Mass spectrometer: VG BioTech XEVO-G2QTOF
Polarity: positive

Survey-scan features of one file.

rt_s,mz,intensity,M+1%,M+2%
97,196.061,5.2e2,-,-
98,186.955,4.5e2,-,-
99,263.089,3.9e2,-,-
99,263.094,3.1e2,-,-
100,196.067,4.1e2,-,-
100,175.119,4.0e2,-,-
100,159.967,3.0e2,-,-
100,116.069,2.8e2,-,-
101,228.965,3.2e2,-,-
102,186.957,4.7e2,-,-
102,133.058,3.0e2,-,-
102,196.062,4.9e2,-,-
102,228.968,2.9e2,-,-
103,304.150,4.1e2,-,-
103,428.037,3.1e2,-,-
103,211.962,2.8e2,-,-
103,228.967,3.8e2,21,-
103,491.972,4.6e2,-,-
103,411.022,3.3e2,-,-
103,123.056,3.0e2,-,-
103,412.014,3.4e2,-,-
104,796.149,6.1e2,-,-
104,664.114,4.9e2,44,-
104,876.118,3.2e2,-,-
104,244.132,3.3e2,-,-
104,929.021,3.3e2,-,-
104,325.076,6.5e2,-,-
104,476.008,5.4e2,-,-
104,875.093,4.6e2,-,-
104,129.060,3.5e2,-,-
104,715.185,2.7e2,-,-
104,129.034,4.4e2,-,-
104,928.014,5.5e2,-,-
104,797.147,4.9e2,53,-
104,875.104,4.4e2,-,-
104,129.037,4.3e2,-,-
104,340.086,2.9e2,-,-
105,333.136,4.2e2,-,-
105,398.049,3.9e2,-,-
105,128.053,5.2e2,-,-
105,769.178,4.2e2,-,-
105,190.068,3.6e2,-,-
105,164.074,6.0e2,-,-
105,928.005,4.0e2,-,-
105,929.027,3.0e2,-,-
106,228.968,4.4e2,-,-
106,270.098,3.3e2,-,-
107,229.156,4.6e2,-,-
107,158.961,6.2e2,-,-
107,148.060,3.7e2,-,-
107,190.071,6.5e2,-,-
107,270.103,2.8e2,-,-
107,141.958,5.1e2,-,-
108,210.066,3.5e2,-,-
108,312.130,5.5e2,-,-
108,372.117,4.0e2,-,-
108,172.061,5.1e2,-,-
108,186.957,3.4e2,-,-
108,210.061,5.4e2,-,-
109,308.090,4.1e2,-,-
109,114.054,4.4e2,-,-
109,213.123,3.8e2,-,-
109,175.120,3.5e2,-,-
109,147.048,3.4e2,-,-
109,147.044,3.5e2,-,-
109,231.085,5.3e2,-,-
109,123.045,3.1e2,-,-
109,261.041,3.1e2,-,-
110,166.072,5.4e2,-,-
110,333.141,4.3e2,-,-
110,424.065,3.6e2,-,-
110,372.112,3.6e2,-,-
110,163.061,4.8e2,-,-
110,116.071,3.7e2,-,-
110,307.081,5.0e2,-,-
110,414.162,4.3e2,-,-
110,196.064,4.9e2,-,-
110,471.114,3.0e2,-,-
110,196.043,2.9e2,-,-
110,325.112,2.8e2,-,-
110,221.094,3.3e2,-,-
110,372.105,2.9e2,-,-
111,231.085,4.1e2,-,-
111,210.056,3.2e2,-,-
111,160.077,2.8e2,-,-
111,138.092,5.4e2,-,-
111,175.118,5.4e2,-,-
112,101.023,2.9e2,-,-
112,196.045,2.9e2,-,-
112,388.131,2.8e2,-,-
112,170.047,2.8e2,-,-
112,332.131,2.7e2,-,-
112,186.957,3.9e2,-,-
113,176.091,5.4e2,-,-
113,263.085,3.9e2,-,-
113,138.089,3.6e2,-,-
114,196.066,3.5e2,-,-
115,196.065,4.3e2,-,-
115,467.228,2.9e2,-,-
115,308.093,2.9e2,-,-
